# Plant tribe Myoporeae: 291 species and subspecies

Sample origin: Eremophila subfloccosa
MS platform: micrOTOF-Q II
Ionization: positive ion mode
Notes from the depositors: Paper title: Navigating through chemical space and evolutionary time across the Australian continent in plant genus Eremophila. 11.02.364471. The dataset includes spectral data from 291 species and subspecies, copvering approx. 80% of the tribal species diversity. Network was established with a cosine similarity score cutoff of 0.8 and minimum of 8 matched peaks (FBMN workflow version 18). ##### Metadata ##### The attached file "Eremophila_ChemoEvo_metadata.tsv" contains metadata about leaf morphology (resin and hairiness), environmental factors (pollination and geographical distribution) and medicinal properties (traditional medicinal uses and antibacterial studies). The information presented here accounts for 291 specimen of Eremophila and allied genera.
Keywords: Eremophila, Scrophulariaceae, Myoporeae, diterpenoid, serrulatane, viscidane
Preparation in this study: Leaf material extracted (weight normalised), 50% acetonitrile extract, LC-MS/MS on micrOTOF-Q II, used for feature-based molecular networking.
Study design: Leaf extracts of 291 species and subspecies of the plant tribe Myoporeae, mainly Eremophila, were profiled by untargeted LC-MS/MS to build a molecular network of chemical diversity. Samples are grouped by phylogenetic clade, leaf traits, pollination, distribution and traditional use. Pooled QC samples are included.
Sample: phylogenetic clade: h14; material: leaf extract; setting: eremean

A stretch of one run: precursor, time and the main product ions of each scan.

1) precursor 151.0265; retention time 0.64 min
1. 66.020 / 29
2. 67.021 / 8
3. 68.982 / 100
4. 69.981 / 13
5. 70.981 / 12
6. 82.012 / 25
7. 86.992 / 26
8. 88.990 / 8
9. 96.985 / 10
10. 100.022 / 10
11. 110.009 / 38
12. 111.008 / 10
13. 128.019 / 28
14. 130.015 / 7

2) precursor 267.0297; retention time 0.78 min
1. 98.975 / 100
2. 104.106 / 7
3. 116.986 / 7
4. 124.991 / 16
5. 131.000 / 19
6. 143.000 / 6
7. 155.005 / 9
8. 158.997 / 14
9. 161.014 / 17
10. 167.014 / 4
11. 179.013 / 5
12. 197.038 / 4
13. 221.031 / 22
14. 239.041 / 6

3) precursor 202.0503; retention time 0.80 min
1. 69.033 / 17
2. 80.002 / 15
3. 85.026 / 12
4. 89.007 / 17
5. 93.011 / 12
6. 98.011 / 20
7. 98.975 / 100
8. 102.013 / 20
9. 110.973 / 14
10. 111.020 / 31
11. 112.992 / 21
12. 120.025 / 24
13. 124.991 / 20
14. 128.985 / 10

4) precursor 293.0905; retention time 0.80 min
1. 111.019 / 8
2. 120.024 / 8
3. 129.033 / 6
4. 132.027 / 5
5. 141.031 / 7
6. 147.031 / 7
7. 150.033 / 5
8. 156.035 / 20
9. 171.041 / 17
10. 184.048 / 8
11. 193.054 / 21
12. 202.059 / 100
13. 203.062 / 6
14. 221.032 / 5

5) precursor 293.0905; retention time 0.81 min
1. 111.020 / 7
2. 120.026 / 9
3. 129.030 / 8
4. 138.025 / 6
5. 141.030 / 7
6. 147.031 / 11
7. 148.035 / 5
8. 156.036 / 15
9. 162.035 / 9
10. 171.041 / 22
11. 184.048 / 9
12. 193.056 / 21
13. 202.060 / 100
14. 221.035 / 5

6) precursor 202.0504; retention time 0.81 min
1. 89.006 / 15
2. 98.012 / 23
3. 98.975 / 100
4. 102.016 / 17
5. 104.016 / 9
6. 110.974 / 17
7. 111.020 / 12
8. 112.990 / 16
9. 116.983 / 9
10. 120.025 / 28
11. 124.990 / 9
12. 128.985 / 11
13. 129.029 / 9
14. 131.000 / 10

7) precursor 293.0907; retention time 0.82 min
1. 111.021 / 8
2. 120.025 / 7
3. 125.016 / 6
4. 129.030 / 7
5. 141.031 / 6
6. 147.031 / 10
7. 156.036 / 16
8. 162.036 / 8
9. 171.043 / 15
10. 184.051 / 7
11. 193.056 / 16
12. 202.060 / 100
13. 203.060 / 6
14. 221.034 / 8

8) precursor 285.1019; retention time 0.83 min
1. 69.035 / 9
2. 112.036 / 6
3. 117.029 / 9
4. 124.038 / 12
5. 133.042 / 17
6. 139.038 / 12
7. 148.047 / 14
8. 154.048 / 13
9. 163.051 / 16
10. 185.067 / 9
11. 194.070 / 100
12. 195.071 / 23
13. 205.056 / 19
14. 223.067 / 13

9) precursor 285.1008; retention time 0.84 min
1. 87.017 / 9
2. 111.028 / 11
3. 124.037 / 18
4. 133.039 / 14
5. 139.037 / 20
6. 148.046 / 18
7. 154.049 / 12
8. 163.050 / 16
9. 185.071 / 15
10. 187.039 / 10
11. 194.071 / 100
12. 195.068 / 24
13. 205.053 / 13
14. 223.068 / 17

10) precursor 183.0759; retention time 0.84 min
1. 60.078 / 7
2. 69.032 / 100
3. 71.071 / 9
4. 73.026 / 11
5. 81.031 / 6
6. 83.049 / 23
7. 85.028 / 21
8. 87.044 / 7
9. 97.024 / 7
10. 98.984 / 14
11. 99.044 / 9
12. 104.104 / 9
13. 111.045 / 9
14. 125.000 / 15

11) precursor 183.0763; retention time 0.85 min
1. 61.027 / 15
2. 69.033 / 100
3. 70.034 / 9
4. 71.048 / 11
5. 81.033 / 14
6. 83.050 / 42
7. 85.027 / 33
8. 86.094 / 11
9. 87.043 / 9
10. 91.055 / 16
11. 98.984 / 14
12. 104.107 / 11
13. 111.043 / 8
14. 125.000 / 13

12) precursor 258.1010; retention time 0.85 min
1. 71.072 / 5
2. 86.097 / 31
3. 98.989 / 8
4. 104.106 / 100
5. 105.116 / 6
6. 114.057 / 6
7. 124.046 / 5
8. 125.000 / 72
9. 125.070 / 10
10. 166.060 / 8
11. 166.097 / 4
12. 167.070 / 5
13. 184.074 / 19

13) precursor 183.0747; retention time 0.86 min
1. 69.033 / 100
2. 70.035 / 8
3. 73.027 / 7
4. 79.054 / 7
5. 81.034 / 11
6. 83.049 / 24
7. 85.029 / 29
8. 91.053 / 17
9. 99.047 / 6
10. 104.105 / 8
11. 107.050 / 8
12. 111.042 / 9
13. 111.063 / 7
14. 147.042 / 8

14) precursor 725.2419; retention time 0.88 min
1. 123.044 / 15
2. 137.062 / 5
3. 147.043 / 5
4. 147.069 / 4
5. 163.062 / 9
6. 165.055 / 65
7. 183.065 / 100
8. 184.067 / 9
9. 201.073 / 7
10. 267.083 / 7
11. 327.109 / 5
12. 345.109 / 4
13. 347.108 / 6

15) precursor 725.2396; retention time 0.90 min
1. 97.030 / 4
2. 123.043 / 8
3. 137.062 / 6
4. 147.044 / 9
5. 163.058 / 8
6. 165.053 / 60
7. 166.055 / 6
8. 183.064 / 100
9. 184.066 / 9
10. 185.071 / 5
11. 201.077 / 14
12. 267.080 / 9

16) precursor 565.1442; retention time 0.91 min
1. 379.082 / 30
2. 391.080 / 24
3. 409.088 / 75
4. 410.097 / 23
5. 427.099 / 100
6. 445.115 / 40
7. 457.113 / 29
8. 469.110 / 44
9. 481.114 / 31
10. 499.126 / 49
11. 511.123 / 67
12. 529.127 / 67
13. 530.133 / 33
14. 547.141 / 64

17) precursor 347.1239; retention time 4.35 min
1. 69.069 / 100
2. 71.011 / 20
3. 73.029 / 32
4. 85.028 / 34
5. 97.028 / 14
6. 97.064 / 27
7. 101.024 / 11
8. 103.036 / 12
9. 113.023 / 29
10. 115.074 / 8
11. 131.034 / 16
12. 141.020 / 16
13. 159.026 / 12
14. 171.102 / 13

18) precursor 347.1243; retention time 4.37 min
1. 69.069 / 100
2. 71.012 / 12
3. 73.027 / 13
4. 85.027 / 44
5. 97.065 / 24
6. 99.010 / 7
7. 101.022 / 18
8. 103.038 / 19
9. 113.024 / 36
10. 131.040 / 9
11. 141.019 / 17
12. 159.027 / 11
13. 171.103 / 17
14. 172.110 / 8

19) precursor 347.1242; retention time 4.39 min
1. 69.070 / 100
2. 70.072 / 9
3. 71.012 / 21
4. 73.027 / 33
5. 85.027 / 56
6. 97.028 / 12
7. 97.064 / 40
8. 101.024 / 13
9. 103.038 / 12
10. 113.024 / 64
11. 131.038 / 10
12. 141.019 / 11
13. 159.026 / 16
14. 171.101 / 48

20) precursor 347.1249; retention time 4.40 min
1. 69.070 / 100
2. 71.012 / 15
3. 73.029 / 19
4. 73.064 / 13
5. 85.027 / 39
6. 97.026 / 15
7. 97.064 / 47
8. 99.007 / 11
9. 101.026 / 11
10. 103.038 / 15
11. 113.023 / 59
12. 131.035 / 8
13. 141.017 / 24
14. 171.102 / 45

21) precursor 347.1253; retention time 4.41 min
1. 69.069 / 100
2. 71.013 / 19
3. 73.029 / 18
4. 73.066 / 10
5. 85.029 / 66
6. 97.063 / 36
7. 103.038 / 11
8. 113.024 / 51
9. 115.075 / 10
10. 131.034 / 21
11. 141.020 / 17
12. 159.028 / 13
13. 171.103 / 16
14. 172.101 / 9

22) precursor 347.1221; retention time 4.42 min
1. 69.069 / 100
2. 71.018 / 14
3. 73.027 / 27
4. 73.065 / 9
5. 85.028 / 64
6. 97.064 / 27
7. 99.007 / 8
8. 101.023 / 24
9. 103.037 / 10
10. 113.023 / 47
11. 131.032 / 11
12. 141.017 / 27
13. 159.022 / 10
14. 171.103 / 21

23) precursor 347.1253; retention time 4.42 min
1. 69.069 / 100
2. 71.011 / 13
3. 73.026 / 19
4. 73.064 / 17
5. 85.028 / 54
6. 97.031 / 14
7. 97.066 / 27
8. 99.045 / 8
9. 101.020 / 13
10. 103.039 / 11
11. 113.023 / 56
12. 131.037 / 10
13. 141.016 / 24
14. 171.105 / 21

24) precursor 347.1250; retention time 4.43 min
1. 69.033 / 7
2. 69.069 / 100
3. 71.010 / 16
4. 73.027 / 18
5. 85.029 / 31
6. 97.064 / 34
7. 98.068 / 7
8. 101.025 / 11
9. 103.037 / 11
10. 113.024 / 43
11. 131.033 / 8
12. 141.019 / 12
13. 159.027 / 9
14. 171.101 / 26

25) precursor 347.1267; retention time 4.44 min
1. 69.070 / 100
2. 71.012 / 16
3. 73.030 / 29
4. 73.065 / 18
5. 85.027 / 63
6. 97.025 / 13
7. 97.065 / 54
8. 99.006 / 14
9. 101.023 / 17
10. 103.037 / 13
11. 113.023 / 72
12. 131.038 / 14
13. 141.014 / 14
14. 171.101 / 40

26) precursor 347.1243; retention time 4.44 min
1. 69.033 / 7
2. 69.070 / 100
3. 71.012 / 11
4. 73.029 / 17
5. 85.027 / 50
6. 97.028 / 16
7. 97.066 / 41
8. 99.008 / 9
9. 101.023 / 16
10. 113.023 / 52
11. 131.029 / 8
12. 141.015 / 20
13. 159.028 / 8
14. 171.100 / 37

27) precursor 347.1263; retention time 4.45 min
1. 69.070 / 100
2. 71.013 / 15
3. 73.027 / 32
4. 73.063 / 13
5. 85.030 / 45
6. 97.028 / 11
7. 97.064 / 46
8. 99.008 / 10
9. 101.021 / 21
10. 113.022 / 45
11. 131.034 / 17
12. 141.019 / 35
13. 159.029 / 11
14. 171.105 / 35

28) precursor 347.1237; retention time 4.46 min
1. 69.032 / 6
2. 69.069 / 100
3. 71.013 / 11
4. 73.027 / 25
5. 85.029 / 36
6. 95.011 / 8
7. 97.029 / 9
8. 97.063 / 48
9. 101.023 / 9
10. 113.023 / 59
11. 131.032 / 9
12. 141.016 / 18
13. 159.030 / 11
14. 171.099 / 25

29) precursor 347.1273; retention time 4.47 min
1. 69.069 / 100
2. 70.087 / 8
3. 71.013 / 18
4. 73.028 / 29
5. 85.028 / 39
6. 97.028 / 12
7. 97.065 / 35
8. 101.021 / 11
9. 103.038 / 15
10. 113.022 / 51
11. 115.076 / 14
12. 131.033 / 22
13. 141.021 / 16
14. 171.098 / 16

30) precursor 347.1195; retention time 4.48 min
1. 69.069 / 100
2. 70.071 / 10
3. 71.013 / 18
4. 73.028 / 29
5. 85.029 / 57
6. 97.026 / 13
7. 97.064 / 36
8. 99.008 / 8
9. 101.024 / 16
10. 113.022 / 63
11. 131.030 / 15
12. 141.018 / 19
13. 159.031 / 13
14. 171.103 / 35

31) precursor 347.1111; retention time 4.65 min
1. 69.069 / 100
2. 70.071 / 12
3. 73.026 / 24
4. 85.028 / 41
5. 97.029 / 12
6. 97.063 / 32
7. 99.007 / 14
8. 101.022 / 21
9. 103.036 / 11
10. 113.022 / 42
11. 131.033 / 12
12. 141.019 / 28
13. 159.024 / 10
14. 171.102 / 39

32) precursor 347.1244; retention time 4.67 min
1. 69.070 / 100
2. 70.074 / 7
3. 71.013 / 15
4. 73.029 / 18
5. 73.061 / 7
6. 85.028 / 36
7. 97.029 / 9
8. 97.064 / 27
9. 99.005 / 8
10. 103.037 / 7
11. 113.024 / 50
12. 131.041 / 11
13. 141.020 / 18
14. 171.099 / 27

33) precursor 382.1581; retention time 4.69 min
1. 69.070 / 86
2. 75.044 / 7
3. 97.066 / 28
4. 115.075 / 48
5. 116.086 / 11
6. 141.018 / 28
7. 159.026 / 11
8. 171.100 / 100
9. 172.104 / 10
10. 189.113 / 22
11. 190.129 / 5

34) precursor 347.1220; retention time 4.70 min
1. 69.069 / 100
2. 71.011 / 14
3. 73.028 / 28
4. 73.064 / 16
5. 85.029 / 50
6. 97.065 / 33
7. 99.009 / 10
8. 101.022 / 26
9. 103.037 / 11
10. 113.024 / 69
11. 131.034 / 21
12. 141.015 / 22
13. 159.030 / 18
14. 171.100 / 39

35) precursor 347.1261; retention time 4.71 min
1. 69.069 / 100
2. 71.014 / 9
3. 73.028 / 13
4. 85.029 / 39
5. 97.029 / 21
6. 97.064 / 43
7. 99.005 / 11
8. 101.026 / 10
9. 103.039 / 13
10. 113.024 / 53
11. 131.033 / 8
12. 141.018 / 25
13. 159.030 / 18
14. 171.100 / 25

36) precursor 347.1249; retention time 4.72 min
1. 69.070 / 100
2. 71.012 / 19
3. 73.028 / 33
4. 85.028 / 45
5. 97.029 / 14
6. 97.065 / 37
7. 99.007 / 11
8. 101.026 / 16
9. 103.038 / 15
10. 113.023 / 42
11. 131.035 / 16
12. 141.019 / 19
13. 159.025 / 14
14. 171.103 / 35

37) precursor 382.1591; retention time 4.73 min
1. 69.070 / 77
2. 73.030 / 5
3. 85.028 / 9
4. 97.066 / 34
5. 113.022 / 8
6. 115.074 / 40
7. 116.077 / 5
8. 137.055 / 6
9. 141.017 / 19
10. 142.021 / 13
11. 159.032 / 7
12. 171.101 / 100
13. 172.105 / 8
14. 189.109 / 22

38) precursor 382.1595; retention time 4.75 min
1. 69.069 / 100
2. 70.071 / 6
3. 73.062 / 22
4. 97.064 / 40
5. 113.023 / 14
6. 115.075 / 51
7. 116.080 / 10
8. 117.055 / 7
9. 131.033 / 6
10. 141.015 / 25
11. 159.037 / 9
12. 171.101 / 100
13. 172.106 / 11
14. 189.114 / 28

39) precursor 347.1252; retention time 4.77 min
1. 69.069 / 100
2. 71.013 / 17
3. 73.028 / 24
4. 73.066 / 10
5. 85.028 / 51
6. 97.029 / 19
7. 97.065 / 35
8. 99.041 / 9
9. 101.022 / 12
10. 103.038 / 9
11. 113.023 / 56
12. 131.033 / 17
13. 141.018 / 25
14. 171.100 / 37

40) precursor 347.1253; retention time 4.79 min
1. 69.069 / 100
2. 71.012 / 15
3. 73.028 / 23
4. 85.029 / 50
5. 97.027 / 14
6. 97.065 / 55
7. 99.007 / 8
8. 101.023 / 12
9. 103.040 / 7
10. 113.023 / 51
11. 131.035 / 11
12. 141.018 / 21
13. 159.030 / 12
14. 171.102 / 28

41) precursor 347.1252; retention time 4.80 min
1. 69.069 / 100
2. 70.073 / 7
3. 71.011 / 15
4. 73.028 / 18
5. 85.028 / 44
6. 97.027 / 13
7. 97.066 / 32
8. 99.007 / 9
9. 103.040 / 10
10. 113.022 / 63
11. 131.033 / 12
12. 141.018 / 23
13. 159.027 / 9
14. 171.101 / 27

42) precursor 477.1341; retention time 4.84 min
1. 97.027 / 6
2. 123.043 / 5
3. 153.051 / 8
4. 163.040 / 100
5. 163.104 / 5
6. 164.042 / 14
7. 181.051 / 7
8. 265.065 / 5
9. 325.092 / 19
10. 459.180 / 7

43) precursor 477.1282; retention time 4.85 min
1. 97.026 / 8
2. 145.025 / 6
3. 153.055 / 17
4. 161.057 / 5
5. 163.038 / 100
6. 164.049 / 9
7. 165.046 / 6
8. 181.052 / 14
9. 325.096 / 12
10. 325.145 / 11

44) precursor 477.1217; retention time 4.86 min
1. 97.027 / 11
2. 123.075 / 5
3. 135.042 / 5
4. 153.050 / 5
5. 163.040 / 100
6. 164.055 / 12
7. 181.047 / 5
8. 187.074 / 7
9. 234.080 / 5
10. 325.088 / 30

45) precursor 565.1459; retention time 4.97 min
1. 379.078 / 38
2. 397.093 / 32
3. 409.088 / 70
4. 410.092 / 22
5. 427.097 / 100
6. 445.111 / 36
7. 457.108 / 35
8. 469.112 / 38
9. 481.117 / 44
10. 493.114 / 22
11. 499.121 / 51
12. 511.114 / 69
13. 529.137 / 50
14. 547.137 / 45

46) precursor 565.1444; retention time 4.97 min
1. 379.078 / 47
2. 397.087 / 29
3. 409.093 / 56
4. 410.096 / 19
5. 427.104 / 100
6. 445.107 / 30
7. 457.119 / 33
8. 469.114 / 35
9. 481.111 / 22
10. 493.111 / 27
11. 499.120 / 44
12. 511.125 / 63
13. 529.139 / 61
14. 547.138 / 34

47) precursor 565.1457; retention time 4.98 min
1. 379.076 / 31
2. 397.090 / 23
3. 409.093 / 73
4. 427.103 / 100
5. 428.102 / 28
6. 445.107 / 37
7. 457.112 / 40
8. 469.111 / 28
9. 481.111 / 31
10. 493.109 / 24
11. 499.125 / 40
12. 511.127 / 74
13. 529.133 / 63
14. 547.141 / 48

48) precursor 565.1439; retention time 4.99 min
1. 379.082 / 31
2. 409.092 / 87
3. 427.101 / 88
4. 445.112 / 57
5. 457.109 / 35
6. 469.113 / 43
7. 481.114 / 38
8. 493.107 / 37
9. 499.118 / 46
10. 511.123 / 76
11. 529.136 / 100
12. 530.138 / 32
13. 547.141 / 60
14. 548.155 / 30

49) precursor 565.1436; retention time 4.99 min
1. 379.084 / 35
2. 397.092 / 34
3. 409.094 / 84
4. 427.102 / 100
5. 428.106 / 35
6. 445.111 / 53
7. 457.113 / 38
8. 469.109 / 51
9. 481.114 / 28
10. 499.120 / 43
11. 511.124 / 66
12. 529.131 / 70
13. 530.133 / 31
14. 547.138 / 47

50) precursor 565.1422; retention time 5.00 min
1. 379.082 / 39
2. 391.081 / 26
3. 397.090 / 31
4. 409.091 / 95
5. 427.101 / 100
6. 445.112 / 42
7. 469.110 / 36
8. 481.114 / 39
9. 493.108 / 31
10. 499.120 / 48
11. 511.124 / 63
12. 529.130 / 59
13. 530.136 / 26
14. 547.145 / 50

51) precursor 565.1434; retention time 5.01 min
1. 379.082 / 37
2. 397.086 / 37
3. 409.094 / 66
4. 427.101 / 100
5. 428.113 / 24
6. 445.111 / 32
7. 469.112 / 38
8. 481.111 / 33
9. 493.112 / 24
10. 499.116 / 41
11. 511.121 / 70
12. 512.125 / 25
13. 529.131 / 66
14. 547.142 / 36

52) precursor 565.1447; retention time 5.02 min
1. 379.077 / 34
2. 409.089 / 69
3. 427.099 / 100
4. 428.104 / 21
5. 445.112 / 46
6. 457.107 / 24
7. 469.112 / 24
8. 481.113 / 29
9. 493.115 / 19
10. 499.120 / 41
11. 511.122 / 72
12. 529.129 / 69
13. 530.139 / 20
14. 547.143 / 42

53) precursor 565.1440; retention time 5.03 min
1. 379.079 / 28
2. 391.077 / 23
3. 409.091 / 84
4. 427.103 / 100
5. 428.103 / 23
6. 445.115 / 34
7. 469.107 / 22
8. 481.113 / 22
9. 493.110 / 30
10. 499.126 / 41
11. 511.122 / 63
12. 512.131 / 22
13. 529.135 / 67
14. 547.143 / 46

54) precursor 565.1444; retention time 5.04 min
1. 379.080 / 43
2. 409.091 / 97
3. 427.102 / 100
4. 428.107 / 22
5. 445.111 / 39
6. 457.112 / 24
7. 469.114 / 28
8. 481.117 / 40
9. 493.117 / 24
10. 499.123 / 50
11. 511.121 / 70
12. 512.124 / 36
13. 529.135 / 75
14. 547.145 / 42

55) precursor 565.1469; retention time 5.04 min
1. 379.083 / 36
2. 409.091 / 80
3. 410.095 / 26
4. 427.102 / 100
5. 428.109 / 30
6. 445.113 / 24
7. 457.108 / 28
8. 481.113 / 24
9. 499.121 / 37
10. 511.126 / 69
11. 512.126 / 23
12. 529.131 / 51
13. 530.135 / 20
14. 547.150 / 42

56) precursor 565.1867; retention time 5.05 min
1. 379.080 / 34
2. 409.091 / 77
3. 410.092 / 25
4. 427.104 / 100
5. 428.105 / 26
6. 445.110 / 23
7. 457.110 / 26
8. 469.111 / 29
9. 475.114 / 19
10. 481.120 / 26
11. 499.123 / 33
12. 511.128 / 66
13. 529.128 / 56
14. 547.140 / 41

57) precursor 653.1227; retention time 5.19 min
1. 223.100 / 5
2. 301.070 / 100
3. 302.072 / 14
4. 302.126 / 10
5. 477.106 / 5
6. 478.113 / 7
7. 479.093 / 6
8. 653.130 / 30

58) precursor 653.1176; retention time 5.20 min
1. 301.073 / 100
2. 302.080 / 12
3. 303.081 / 5
4. 477.094 / 8
5. 477.186 / 10
6. 478.101 / 6

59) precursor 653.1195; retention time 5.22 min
1. 165.053 / 4
2. 300.854 / 5
3. 301.070 / 100
4. 302.072 / 13
5. 302.120 / 9
6. 303.069 / 6
7. 477.111 / 9

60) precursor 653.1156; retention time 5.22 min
1. 159.026 / 4
2. 301.070 / 100
3. 302.077 / 20
4. 477.094 / 10
5. 477.128 / 9
6. 478.121 / 5

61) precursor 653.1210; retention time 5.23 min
1. 301.072 / 100
2. 302.071 / 19
3. 477.111 / 7
4. 478.096 / 5

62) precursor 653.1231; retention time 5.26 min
1. 301.071 / 100
2. 302.072 / 20
3. 303.068 / 5
4. 477.104 / 9
5. 653.132 / 27

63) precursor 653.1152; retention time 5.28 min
1. 103.050 / 5
2. 301.071 / 100
3. 302.080 / 12
4. 373.110 / 4
5. 477.100 / 18

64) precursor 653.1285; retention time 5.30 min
1. 301.072 / 100
2. 302.080 / 20
3. 303.073 / 4
4. 477.102 / 11
5. 653.134 / 39

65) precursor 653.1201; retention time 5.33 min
1. 301.072 / 100
2. 302.070 / 17
3. 303.072 / 6
4. 477.101 / 12
5. 478.087 / 6
6. 478.124 / 5

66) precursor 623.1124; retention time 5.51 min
1. 85.029 / 4
2. 159.025 / 4
3. 163.040 / 14
4. 271.059 / 100
5. 272.063 / 20
6. 317.064 / 23
7. 325.089 / 10
8. 447.092 / 11
9. 479.113 / 12

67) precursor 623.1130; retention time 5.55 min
1. 163.038 / 19
2. 271.059 / 100
3. 272.065 / 18
4. 317.063 / 8
5. 325.092 / 11
6. 447.096 / 5
7. 479.122 / 9
8. 623.122 / 20

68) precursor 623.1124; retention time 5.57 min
1. 85.027 / 6
2. 129.053 / 5
3. 163.039 / 25
4. 271.060 / 100
5. 272.064 / 25
6. 273.061 / 4
7. 317.075 / 14
8. 325.091 / 19
9. 447.098 / 11
10. 479.125 / 13

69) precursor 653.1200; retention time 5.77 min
1. 71.046 / 9
2. 85.029 / 24
3. 129.056 / 12
4. 147.061 / 8
5. 163.037 / 7
6. 301.070 / 100
7. 302.077 / 15
8. 302.199 / 4
9. 379.043 / 10
10. 477.103 / 17
11. 477.183 / 6
12. 533.068 / 11
13. 534.075 / 5
14. 653.125 / 27

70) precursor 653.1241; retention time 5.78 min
1. 71.050 / 4
2. 85.031 / 9
3. 101.058 / 4
4. 129.054 / 8
5. 130.059 / 4
6. 163.038 / 4
7. 301.071 / 100
8. 302.077 / 13
9. 325.101 / 5
10. 477.104 / 10
11. 533.070 / 13
12. 534.070 / 7
13. 653.133 / 23

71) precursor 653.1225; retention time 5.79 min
1. 71.049 / 8
2. 85.028 / 24
3. 129.057 / 15
4. 131.048 / 7
5. 147.064 / 5
6. 163.039 / 9
7. 301.072 / 100
8. 302.076 / 20
9. 325.099 / 11
10. 477.112 / 19
11. 533.075 / 12
12. 534.059 / 7
13. 535.070 / 7
14. 653.130 / 33

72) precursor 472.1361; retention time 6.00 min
1. 71.049 / 26
2. 85.029 / 40
3. 129.054 / 27
4. 147.066 / 6
5. 163.039 / 100
6. 164.042 / 8
7. 325.091 / 15

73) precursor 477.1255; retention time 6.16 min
1. 97.029 / 6
2. 153.055 / 5
3. 163.038 / 100
4. 164.042 / 13
5. 307.067 / 4
6. 317.069 / 38
7. 318.064 / 5
8. 325.091 / 17

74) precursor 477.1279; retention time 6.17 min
1. 97.029 / 7
2. 163.039 / 100
3. 164.039 / 7
4. 181.053 / 5
5. 307.079 / 4
6. 317.065 / 29
7. 325.089 / 11

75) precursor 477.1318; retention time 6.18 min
1. 97.029 / 6
2. 153.053 / 5
3. 163.039 / 100
4. 164.042 / 8
5. 317.064 / 33
6. 325.093 / 17

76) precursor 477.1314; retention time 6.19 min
1. 97.028 / 5
2. 153.056 / 5
3. 163.039 / 100
4. 164.042 / 14
5. 181.050 / 5
6. 317.065 / 21
7. 325.091 / 16

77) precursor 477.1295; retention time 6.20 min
1. 97.027 / 8
2. 127.036 / 6
3. 153.053 / 10
4. 163.039 / 100
5. 164.042 / 10
6. 181.044 / 6
7. 317.065 / 30
8. 318.063 / 5
9. 325.094 / 17
10. 326.099 / 4

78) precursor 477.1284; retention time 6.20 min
1. 97.029 / 6
2. 135.042 / 4
3. 153.055 / 6
4. 163.038 / 100
5. 164.040 / 9
6. 181.050 / 4
7. 317.064 / 23
8. 325.092 / 14

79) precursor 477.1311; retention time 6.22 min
1. 97.028 / 5
2. 163.039 / 100
3. 164.041 / 10
4. 181.050 / 4
5. 317.066 / 21
6. 325.090 / 14

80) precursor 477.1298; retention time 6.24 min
1. 97.029 / 4
2. 153.056 / 9
3. 163.039 / 100
4. 164.042 / 6
5. 181.051 / 6
6. 317.065 / 18
7. 325.093 / 15

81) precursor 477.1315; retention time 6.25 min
1. 97.030 / 8
2. 153.055 / 6
3. 163.040 / 100
4. 164.041 / 14
5. 181.050 / 5
6. 317.069 / 11
7. 325.091 / 25

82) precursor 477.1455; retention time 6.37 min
1. 97.029 / 4
2. 135.043 / 5
3. 153.055 / 7
4. 163.039 / 100
5. 164.041 / 11
6. 181.051 / 6
7. 325.091 / 18

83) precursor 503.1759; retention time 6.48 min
1. 85.029 / 19
2. 127.045 / 10
3. 137.058 / 100
4. 138.065 / 10
5. 145.050 / 8
6. 161.061 / 17
7. 163.071 / 13
8. 175.073 / 36
9. 199.070 / 12
10. 279.096 / 15
11. 292.093 / 10
12. 311.127 / 44
13. 312.142 / 9
14. 323.129 / 29

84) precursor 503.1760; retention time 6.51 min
1. 85.030 / 25
2. 97.026 / 13
3. 137.059 / 100
4. 161.057 / 22
5. 175.074 / 70
6. 187.074 / 15
7. 199.073 / 19
8. 279.102 / 16
9. 291.105 / 20
10. 292.110 / 12
11. 311.129 / 32
12. 312.133 / 26
13. 323.129 / 35
14. 324.122 / 14

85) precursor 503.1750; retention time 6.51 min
1. 85.026 / 18
2. 127.039 / 9
3. 137.061 / 100
4. 138.062 / 16
5. 161.059 / 20
6. 162.073 / 9
7. 163.078 / 9
8. 175.075 / 49
9. 176.082 / 9
10. 199.082 / 11
11. 279.103 / 15
12. 292.102 / 9
13. 311.130 / 34
14. 323.132 / 24

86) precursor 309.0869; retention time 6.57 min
1. 69.033 / 12
2. 91.054 / 6
3. 97.026 / 7
4. 101.031 / 5
5. 119.051 / 12
6. 120.046 / 6
7. 147.043 / 100
8. 148.044 / 13
9. 165.053 / 6
10. 190.077 / 4

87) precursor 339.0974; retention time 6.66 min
1. 117.032 / 11
2. 124.108 / 5
3. 145.030 / 20
4. 149.052 / 5
5. 177.054 / 100
6. 178.054 / 11
7. 179.073 / 5
8. 198.127 / 4

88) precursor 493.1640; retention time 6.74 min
1. 97.028 / 10
2. 145.028 / 4
3. 177.055 / 100
4. 178.058 / 4
5. 257.160 / 4
6. 331.188 / 5
7. 339.111 / 27
8. 340.109 / 5

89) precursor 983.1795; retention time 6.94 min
1. 477.097 / 54
2. 478.116 / 24
3. 479.118 / 7
4. 507.107 / 100
5. 508.111 / 30
6. 509.123 / 5

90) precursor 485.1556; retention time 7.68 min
1. 71.048 / 24
2. 85.027 / 21
3. 129.054 / 14
4. 130.059 / 5
5. 145.049 / 4
6. 177.055 / 100
7. 178.058 / 6
8. 189.159 / 4
9. 195.067 / 4
10. 219.168 / 8
11. 219.194 / 9
12. 243.099 / 4
13. 339.121 / 9
14. 340.116 / 6

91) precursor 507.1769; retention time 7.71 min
1. 86.044 / 6
2. 97.026 / 7
3. 133.050 / 5
4. 145.038 / 8
5. 177.055 / 100
6. 177.163 / 14
7. 178.057 / 15
8. 179.065 / 7
9. 195.093 / 6
10. 207.072 / 6
11. 213.182 / 7
12. 245.093 / 7
13. 332.073 / 7
14. 339.105 / 35
